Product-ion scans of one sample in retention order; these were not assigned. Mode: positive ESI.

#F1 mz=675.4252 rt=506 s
mass/charge | intensity
---: | ---:
161.0727 | 7
173.0341 | 8
179.0845 | 9
188.0268 | 6
264.2520 | 8
311.1512 | 15
325.1313 | 47
326.1334 | 12
327.2189 | 9
337.1692 | 10
339.1469 | 19
339.1800 | 17
340.1898 | 17
341.1975 | 16
343.2144 | 11
344.2203 | 8
345.2301 | 7
353.1667 | 8
355.1779 | 34
356.1832 | 17
357.1924 | 17
359.2118 | 13
369.1584 | 8
371.1757 | 42
372.1781 | 12
373.1880 | 19
389.1861 | 10
529.5157 | 8
547.5275 | 12
617.3813 | 26
618.3842 | 12
657.4294 | 13
658.4343 | 8
672.4030 | 20
673.4109 | 40
675.4229 | 100

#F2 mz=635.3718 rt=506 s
mass/charge | intensity
---: | ---:
321.1714 | 6
337.1677 | 100
338.1710 | 24
339.1768 | 4
353.1652 | 2
355.1793 | 2
632.4119 | 2
635.3688 | 10

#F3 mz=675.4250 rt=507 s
mass/charge | intensity
---: | ---:
175.0873 | 8
179.0812 | 19
231.0820 | 8
311.1496 | 27
325.1299 | 95
326.1346 | 20
327.1436 | 8
327.2207 | 9
339.1492 | 19
339.1826 | 28
340.1493 | 10
340.1853 | 13
341.1975 | 23
343.1767 | 12
343.2163 | 12
345.2321 | 10
353.1635 | 11
355.1795 | 50
356.1840 | 21
357.1953 | 21
359.2096 | 17
369.1607 | 9
371.1720 | 47
372.1786 | 17
373.1906 | 23
387.1670 | 7
389.1840 | 11
547.5229 | 12
617.3843 | 31
618.3835 | 15
655.4152 | 8
657.4241 | 11
672.4055 | 21
673.4207 | 56
673.5257 | 7
675.4296 | 100

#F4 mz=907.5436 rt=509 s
mass/charge | intensity
---: | ---:
184.0527 | 1
207.9785 | 1
313.2635 | 2
337.1617 | 1
339.1826 | 1
355.1774 | 1
538.5145 | 1
587.2274 | 1
588.2351 | 1
651.2996 | 3
652.3056 | 1
659.3622 | 6
660.3672 | 3
661.3712 | 1
698.4223 | 1
745.4825 | 1
851.5505 | 1
903.6827 | 1
904.6012 | 1
905.5684 | 1
907.5433 | 100

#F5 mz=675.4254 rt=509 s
mass/charge | intensity
---: | ---:
175.0880 | 16
299.1872 | 14
313.1625 | 13
317.1987 | 13
323.1862 | 14
325.1317 | 25
327.1815 | 18
327.2232 | 17
329.1576 | 12
337.1692 | 28
339.1833 | 30
340.1875 | 18
341.1984 | 37
343.1774 | 41
343.2163 | 17
355.1791 | 82
356.1827 | 42
357.1920 | 37
358.2006 | 12
359.2096 | 22
369.1593 | 16
371.1731 | 65
372.1811 | 28
373.1886 | 41
373.2259 | 12
389.1862 | 13
391.2003 | 12
529.5140 | 16
530.5251 | 21
547.5213 | 21
548.5411 | 21
629.4311 | 12
672.4009 | 46
672.4423 | 36
673.4320 | 100
675.4244 | 96

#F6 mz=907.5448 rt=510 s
mass/charge | intensity
---: | ---:
104.0767 | 1
184.0525 | 2
207.9763 | 1
313.2631 | 2
314.2661 | 1
327.1833 | 1
339.1843 | 1
347.0880 | 1
361.2653 | 1
390.0180 | 1
497.3104 | 1
535.2596 | 1
538.5167 | 2
539.5169 | 1
587.2301 | 1
588.2314 | 2
589.2361 | 1
651.2994 | 4
652.3073 | 2
659.3658 | 10
660.3630 | 3
661.3589 | 1
723.5884 | 1
745.4902 | 2
746.4999 | 1
767.4671 | 1
768.4786 | 1
851.5463 | 1
903.5442 | 1
904.5933 | 1
904.6419 | 1
905.4530 | 1
905.5316 | 1
905.5927 | 1
905.6766 | 1
907.5449 | 100

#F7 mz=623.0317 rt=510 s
mass/charge | intensity
---: | ---:
289.9281 | 6
331.9424 | 8
333.9357 | 4
337.1660 | 10
338.1777 | 9
339.1820 | 8
351.9493 | 6
371.1757 | 5
393.9623 | 19
413.9710 | 9
415.9671 | 10
455.9821 | 17
457.9824 | 4
475.9891 | 18
477.9846 | 31
540.0031 | 82
541.0038 | 9
558.0143 | 27
621.4004 | 5
623.0314 | 100

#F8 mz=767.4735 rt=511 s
mass/charge | intensity
---: | ---:
124.9724 | 2
184.0522 | 76
185.0559 | 5
321.3050 | 3
333.2316 | 2
491.2576 | 19
492.2629 | 5
517.2747 | 12
518.2791 | 3
767.4729 | 100

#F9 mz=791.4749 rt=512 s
mass/charge | intensity
---: | ---:
86.0615 | 1
104.0760 | 1
107.0555 | 1
119.0592 | 1
124.9722 | 1
127.0132 | 1
133.0726 | 1
146.9581 | 1
161.1095 | 1
173.0727 | 1
184.0520 | 23
185.0212 | 1
185.0544 | 1
243.0700 | 2
297.1808 | 1
321.3040 | 1
333.2309 | 1
338.3332 | 1
428.3705 | 1
493.2802 | 1
495.2929 | 1
515.2582 | 18
516.2634 | 6
517.2741 | 15
518.2761 | 4
519.2831 | 1
585.5269 | 1
607.4990 | 1
629.4152 | 1
731.4973 | 4
732.5054 | 1
733.5078 | 1
788.5807 | 2
789.5141 | 3
789.5718 | 1
791.4737 | 100

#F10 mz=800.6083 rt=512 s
mass/charge | intensity
---: | ---:
104.0763 | 15
124.9736 | 1
132.0744 | 7
135.0911 | 2
184.0523 | 68
185.0554 | 5
259.1903 | 2
307.2147 | 3
333.2317 | 2
355.1757 | 2
797.5271 | 2
797.6252 | 4
798.5446 | 2
798.6396 | 2
800.6085 | 100

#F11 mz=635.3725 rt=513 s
mass/charge | intensity
---: | ---:
163.0525 | 2
177.0694 | 4
313.1689 | 2
321.1716 | 100
322.1749 | 24
323.1793 | 2
331.1799 | 2
337.1681 | 30
338.1727 | 7
339.1833 | 10
340.1871 | 2
355.1771 | 3
633.1515 | 8
635.3718 | 7

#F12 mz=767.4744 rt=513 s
mass/charge | intensity
---: | ---:
184.0522 | 100
185.0556 | 5
321.3042 | 3
491.2605 | 3
517.2777 | 3
767.4740 | 23

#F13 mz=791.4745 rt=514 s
mass/charge | intensity
---: | ---:
86.0631 | 3
104.0765 | 6
128.1171 | 2
132.0759 | 3
146.9569 | 4
184.0525 | 100
185.0565 | 5
338.3294 | 4
355.1791 | 2
371.1750 | 2
515.2615 | 10
517.2814 | 8
585.5372 | 2
607.5067 | 4
608.5103 | 2
731.4978 | 16
732.5018 | 6
733.5154 | 3
788.5018 | 2
788.5760 | 5
789.5491 | 8
789.5814 | 6
791.4734 | 43

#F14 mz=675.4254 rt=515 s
mass/charge | intensity
---: | ---:
161.0730 | 6
163.0501 | 7
175.0878 | 15
231.1175 | 4
232.1264 | 19
233.1305 | 5
249.1299 | 7
264.2536 | 4
285.2058 | 4
299.1503 | 4
317.2015 | 4
327.1823 | 8
339.1816 | 7
340.1903 | 11
341.1974 | 6
343.1794 | 10
353.1635 | 4
355.1791 | 100
356.1829 | 22
357.1921 | 7
369.1594 | 5
371.1755 | 14
372.1768 | 7
373.1911 | 7
401.1861 | 5
419.1984 | 5
449.2611 | 26
450.2625 | 10
503.3097 | 6
529.5120 | 4
547.5244 | 6
657.4183 | 7
658.4139 | 6
672.4480 | 6
673.4356 | 15
675.4303 | 31

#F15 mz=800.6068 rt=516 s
mass/charge | intensity
---: | ---:
86.0636 | 2
104.0760 | 17
124.9738 | 2
132.0745 | 9
184.0520 | 71
185.0551 | 7
797.5153 | 2
797.6302 | 4
798.5344 | 2
798.6266 | 3
800.6078 | 100

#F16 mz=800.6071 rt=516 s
mass/charge | intensity
---: | ---:
104.0760 | 20
105.0793 | 2
132.0754 | 8
178.0857 | 2
184.0522 | 62
185.0541 | 7
186.0574 | 2
797.5252 | 2
797.6279 | 3
798.5276 | 2
798.5816 | 1
798.6359 | 2
800.6072 | 100

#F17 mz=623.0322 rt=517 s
mass/charge | intensity
---: | ---:
175.0898 | 4
232.1250 | 7
289.9301 | 6
290.9135 | 4
323.1887 | 4
327.1807 | 4
331.9440 | 9
337.1685 | 9
338.1737 | 10
339.1816 | 4
351.9493 | 7
355.1793 | 17
356.1835 | 4
371.1750 | 4
373.9570 | 4
393.9632 | 18
413.9696 | 11
415.9658 | 12
455.9827 | 15
457.9801 | 6
475.9899 | 16
476.9904 | 4
477.9848 | 33
540.0050 | 87
541.0093 | 9
558.0148 | 25
623.0309 | 100

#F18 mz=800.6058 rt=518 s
mass/charge | intensity
---: | ---:
104.0761 | 16
132.0746 | 7
184.0521 | 57
185.0551 | 5
186.0559 | 1
337.1690 | 2
544.3643 | 1
797.5348 | 1
797.6282 | 3
798.5387 | 2
798.6318 | 3
800.6065 | 100

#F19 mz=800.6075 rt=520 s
mass/charge | intensity
---: | ---:
86.0612 | 2
104.0763 | 17
124.9703 | 2
132.0758 | 6
178.0849 | 2
184.0522 | 63
185.0544 | 6
186.0554 | 1
309.2295 | 3
463.2061 | 2
797.5308 | 2
797.6320 | 3
798.5468 | 2
798.6312 | 3
800.6072 | 100

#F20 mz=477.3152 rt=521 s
mass/charge | intensity
---: | ---:
95.0530 | 1
107.0181 | 3
119.0529 | 1
121.0728 | 1
123.0524 | 1
125.0317 | 16
135.0167 | 9
153.0302 | 46
154.0359 | 4
155.0461 | 1
163.0882 | 1
165.0660 | 3
171.0420 | 37
172.0479 | 5
189.0562 | 2
193.0244 | 2
251.0252 | 1
253.0522 | 1
305.1597 | 9
306.1645 | 3
365.1840 | 19
366.1866 | 5
367.1974 | 1
417.2920 | 13
418.2943 | 2
421.2185 | 1
474.3525 | 1
475.2820 | 1
475.3412 | 2
475.3977 | 2
477.3143 | 100

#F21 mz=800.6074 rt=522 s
mass/charge | intensity
---: | ---:
86.0625 | 1
104.0758 | 18
132.0746 | 9
133.0760 | 1
178.0863 | 2
184.0523 | 57
185.0546 | 9
186.0545 | 2
472.3569 | 1
797.5063 | 3
797.6310 | 4
798.5367 | 3
798.6393 | 3
800.6064 | 100

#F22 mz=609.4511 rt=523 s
mass/charge | intensity
---: | ---:
95.0538 | 12
105.0385 | 12
107.0540 | 17
119.0554 | 16
121.0735 | 11
131.0583 | 13
133.0753 | 24
135.0901 | 17
145.0751 | 14
147.0921 | 15
149.1088 | 18
159.0932 | 18
161.1089 | 21
163.1250 | 14
171.0947 | 19
173.1086 | 14
175.0874 | 9
175.1274 | 20
185.1118 | 11
199.1250 | 11
213.1470 | 12
215.1605 | 10
241.1795 | 14
259.1920 | 21
307.2159 | 23
333.2342 | 18
334.2385 | 10
335.2465 | 9
353.1571 | 10
355.1782 | 100
356.1809 | 9
357.1938 | 16
591.4340 | 9
606.4556 | 12
607.4001 | 51
609.4423 | 57

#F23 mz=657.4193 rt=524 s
mass/charge | intensity
---: | ---:
84.9951 | 14
179.0837 | 6
188.0226 | 6
257.2326 | 4
262.2394 | 17
296.2452 | 4
313.1654 | 5
313.2020 | 5
323.1847 | 4
325.1317 | 5
325.2032 | 4
327.1816 | 5
337.1674 | 4
338.1740 | 5
339.1826 | 28
339.2426 | 14
340.1878 | 7
341.1989 | 8
343.2134 | 5
353.1626 | 5
355.1782 | 39
356.1819 | 8
357.1941 | 31
371.1731 | 9
373.1907 | 8
516.4740 | 16
517.4794 | 6
534.4877 | 18
535.4844 | 6
639.4225 | 61
640.4268 | 26
641.4269 | 7
654.4814 | 4
654.5670 | 100
655.4097 | 18
655.5710 | 49

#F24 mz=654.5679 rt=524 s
mass/charge | intensity
---: | ---:
84.9945 | 10
121.0725 | 5
144.0777 | 3
145.0735 | 3
161.1103 | 3
175.0895 | 3
237.2045 | 3
243.1200 | 3
262.2359 | 3
307.1888 | 4
313.1656 | 5
315.1831 | 3
323.1826 | 6
325.1321 | 3
327.1811 | 3
337.1641 | 5
338.1773 | 7
339.1837 | 16
339.2425 | 16
340.2451 | 4
341.1957 | 4
353.1664 | 5
355.1769 | 20
357.1973 | 4
371.1733 | 5
373.1903 | 3
398.3269 | 3
516.4784 | 4
534.4857 | 5
621.4115 | 4
637.4064 | 3
639.4230 | 50
640.4235 | 13
651.4813 | 3
652.5580 | 5
654.5671 | 100

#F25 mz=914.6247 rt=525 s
mass/charge | intensity
---: | ---:
81.0353 | 8
95.0545 | 8
123.0886 | 9
145.0768 | 9
179.1577 | 21
245.2094 | 17
257.2113 | 100
258.2155 | 19
263.2223 | 8
274.2395 | 45
275.2251 | 41
280.2504 | 79
281.2546 | 18
292.2508 | 15
340.2739 | 10
376.3125 | 35
377.3179 | 8
394.3231 | 52
395.3279 | 16
510.3872 | 12
524.4763 | 9
536.4822 | 31
537.4861 | 14
554.4910 | 94
555.4957 | 36
556.5043 | 22
572.5032 | 88
573.5067 | 34
574.5126 | 8
734.5556 | 31
735.5604 | 16
896.6127 | 32
897.6155 | 14
910.5598 | 15
911.5634 | 17
911.7149 | 9

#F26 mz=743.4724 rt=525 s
mass/charge | intensity
---: | ---:
184.0520 | 58
185.0545 | 3
307.2162 | 1
309.2305 | 2
313.2613 | 3
323.2120 | 3
355.1826 | 1
428.3658 | 2
491.2574 | 11
492.2630 | 4
493.2725 | 10
494.2773 | 4
495.2884 | 4
561.4481 | 2
743.4723 | 100

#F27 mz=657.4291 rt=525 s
mass/charge | intensity
---: | ---:
84.9939 | 16
144.0756 | 4
179.0814 | 7
239.2222 | 4
257.2335 | 5
262.2397 | 11
313.1654 | 3
323.1878 | 5
325.1274 | 4
339.1828 | 14
339.2430 | 16
340.1865 | 4
340.2461 | 5
341.1990 | 5
343.2128 | 4
353.1615 | 6
355.1789 | 38
356.1843 | 8
357.1908 | 5
371.1729 | 4
373.1877 | 4
377.1233 | 4
401.1886 | 9
402.1897 | 3
516.4720 | 10
534.4849 | 14
535.4883 | 5
639.4232 | 19
640.3757 | 3
640.4197 | 10
641.4241 | 4
654.4448 | 5
654.5670 | 100
655.3983 | 21
655.5703 | 59
657.4249 | 34

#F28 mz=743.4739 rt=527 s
mass/charge | intensity
---: | ---:
86.0631 | 2
184.0523 | 100
185.0541 | 5
313.2631 | 3
355.1816 | 3
491.2610 | 3
493.2710 | 3
740.5520 | 2
741.5077 | 2
743.4741 | 28

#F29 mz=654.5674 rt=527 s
mass/charge | intensity
---: | ---:
84.9939 | 14
144.0754 | 6
173.1131 | 2
175.0884 | 4
187.0900 | 3
203.1620 | 2
239.2234 | 2
257.2334 | 3
262.2363 | 2
297.1722 | 2
315.1837 | 3
323.1518 | 3
323.1881 | 14
324.1923 | 4
325.2040 | 3
337.1656 | 5
338.1775 | 3
339.1803 | 9
339.2424 | 9
340.1874 | 2
340.2462 | 4
341.2004 | 3
353.1631 | 4
353.2018 | 4
355.1794 | 14
356.1873 | 3
371.1734 | 4
398.3148 | 3
401.1865 | 14
516.4753 | 4
534.4837 | 2
639.4255 | 5
640.3801 | 6
651.4180 | 3
652.5515 | 4
654.5668 | 100

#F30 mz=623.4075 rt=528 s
mass/charge | intensity
---: | ---:
84.9941 | 6
287.9323 | 5
289.9291 | 5
297.1935 | 8
309.2068 | 74
310.2099 | 20
331.9416 | 10
337.1673 | 53
338.1744 | 25
339.1857 | 5
351.9531 | 7
355.1799 | 5
393.9640 | 19
413.9693 | 13
415.9688 | 11
455.9842 | 18
457.9792 | 6
475.9897 | 23
477.9847 | 39
478.9874 | 5
540.0040 | 100
541.0050 | 11
558.0151 | 29
620.4514 | 5
621.4138 | 5
623.4067 | 33

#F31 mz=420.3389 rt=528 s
mass/charge | intensity
---: | ---:
123.0138 | 5
125.0351 | 4
142.0997 | 4
161.1075 | 4
205.0621 | 4
343.1823 | 5
418.2783 | 5
420.3394 | 100

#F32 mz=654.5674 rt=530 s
mass/charge | intensity
---: | ---:
84.9942 | 14
95.0528 | 3
121.0748 | 3
133.0754 | 2
135.0542 | 3
135.0924 | 2
173.1101 | 2
188.0234 | 3
237.2043 | 3
239.2227 | 3
257.2346 | 3
283.1815 | 2
287.1114 | 2
295.1545 | 3
297.1743 | 3
323.1873 | 6
337.1653 | 3
338.1726 | 9
339.1837 | 11
339.2426 | 17
340.1928 | 2
340.2461 | 4
341.1975 | 3
343.1817 | 2
353.1611 | 4
354.1725 | 2
355.1785 | 12
356.1758 | 3
371.1763 | 5
398.3179 | 3
516.4811 | 2
599.4430 | 2
639.4216 | 2
651.4285 | 3
652.5533 | 3
654.5676 | 100

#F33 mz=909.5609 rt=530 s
mass/charge | intensity
---: | ---:
313.2586 | 1
497.3060 | 1
653.3105 | 3
654.3165 | 1
659.3648 | 5
660.3721 | 2
661.3638 | 1
747.5066 | 1
907.5831 | 1
909.5593 | 100

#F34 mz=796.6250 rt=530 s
mass/charge | intensity
---: | ---:
104.0759 | 7
132.0746 | 3
184.0521 | 100
185.0555 | 7
793.4940 | 2
796.6224 | 7

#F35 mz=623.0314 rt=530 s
mass/charge | intensity
---: | ---:
84.9938 | 4
289.9301 | 4
291.9254 | 4
309.2053 | 4
325.2039 | 4
331.9441 | 9
337.1641 | 5
338.1768 | 10
339.1777 | 5
353.1631 | 4
353.9474 | 4
369.1574 | 4
371.1755 | 5
393.9657 | 17
413.9702 | 8
415.9676 | 8
455.9829 | 11
457.9770 | 4
475.9891 | 18
477.9854 | 30
478.9820 | 4
540.0047 | 74
541.0048 | 10
558.0142 | 21
621.4376 | 6
623.0317 | 100

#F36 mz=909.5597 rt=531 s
mass/charge | intensity
---: | ---:
313.2616 | 1
314.2665 | 1
347.0840 | 1
355.1809 | 1
653.3165 | 3
654.3129 | 1
659.3624 | 7
660.3697 | 2
747.5029 | 1
909.5595 | 100

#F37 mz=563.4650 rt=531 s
mass/charge | intensity
---: | ---:
79.0173 | 4
91.0214 | 5
95.0533 | 7
107.0562 | 4
109.0717 | 5
117.0405 | 4
121.0733 | 13
123.0892 | 6
131.0571 | 5
133.0750 | 5
135.0905 | 13
145.0748 | 6
147.0930 | 10
149.1074 | 12
159.0915 | 4
173.1096 | 6
187.1310 | 5
189.1455 | 5
205.1769 | 10
215.1615 | 23
216.1636 | 8
233.1743 | 21
234.1764 | 3
257.2266 | 5
282.2653 | 13
299.2906 | 4
307.2167 | 27
308.2184 | 5
310.2997 | 21
313.2628 | 100
314.2658 | 20
327.3271 | 4
545.4539 | 5
560.3909 | 5
560.5253 | 4
561.4070 | 15

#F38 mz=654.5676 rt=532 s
mass/charge | intensity
---: | ---:
84.9939 | 15
107.0556 | 3
109.0701 | 2
135.0889 | 2
144.0759 | 4
161.0721 | 2
161.1071 | 2
175.0909 | 2
188.0233 | 4
237.2058 | 4
246.1326 | 2
257.2354 | 3
292.1417 | 5
295.1512 | 3
315.1832 | 2
317.2037 | 2
323.1509 | 2
323.1854 | 7
337.1671 | 3
338.1758 | 4
339.1827 | 10
339.2430 | 15
340.1850 | 3
341.1995 | 5
353.1651 | 4
355.1772 | 18
356.1842 | 3
357.1922 | 2
371.1718 | 7
486.2798 | 2
598.4069 | 3
625.4058 | 2
639.4231 | 3
652.4217 | 3
652.5536 | 3
654.5665 | 100

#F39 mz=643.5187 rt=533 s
mass/charge | intensity
---: | ---:
95.0542 | 7
97.0685 | 3
109.0716 | 4
133.0727 | 2
147.0913 | 2
175.0884 | 4
245.2106 | 5
256.2476 | 4
262.2388 | 61
263.2424 | 13
264.2539 | 10
280.2503 | 23
281.2556 | 4
325.2033 | 18
326.2099 | 3
334.3007 | 5
339.1830 | 23
340.1899 | 6
341.1992 | 3
355.1800 | 9
371.1764 | 2
373.1909 | 3
477.3123 | 3
500.4796 | 96
501.4832 | 36
502.4922 | 14
503.4955 | 3
518.4905 | 100
519.4942 | 40
520.5004 | 12
521.5102 | 3
625.5064 | 4
640.4155 | 5
640.5196 | 8
641.4255 | 14
641.5270 | 4

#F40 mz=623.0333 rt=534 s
mass/charge | intensity
---: | ---:
84.9946 | 4
125.9633 | 5
289.9313 | 5
331.9425 | 9
338.1743 | 20
339.1820 | 24
340.1841 | 5
351.9511 | 6
371.1759 | 6
393.9658 | 12
413.9702 | 9
415.9669 | 11
455.9805 | 15
457.9827 | 4
475.9904 | 15
477.9852 | 28
478.9859 | 4
540.0030 | 73
541.0043 | 9
558.0162 | 24
621.4127 | 5
621.4331 | 5
623.0320 | 100

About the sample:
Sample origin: Sarcophyton glaucum
Mass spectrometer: maXis
Method: C18 reverse phase, ESI positive, maXis
Material: soft coral tissue, dried
Genotype: clade D
Extract: dichloromethane-methanol (1:1)
Latitude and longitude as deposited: 7.54 N, 134.47 E
Dataset: Sarcophyton coral samples from Palau
Repository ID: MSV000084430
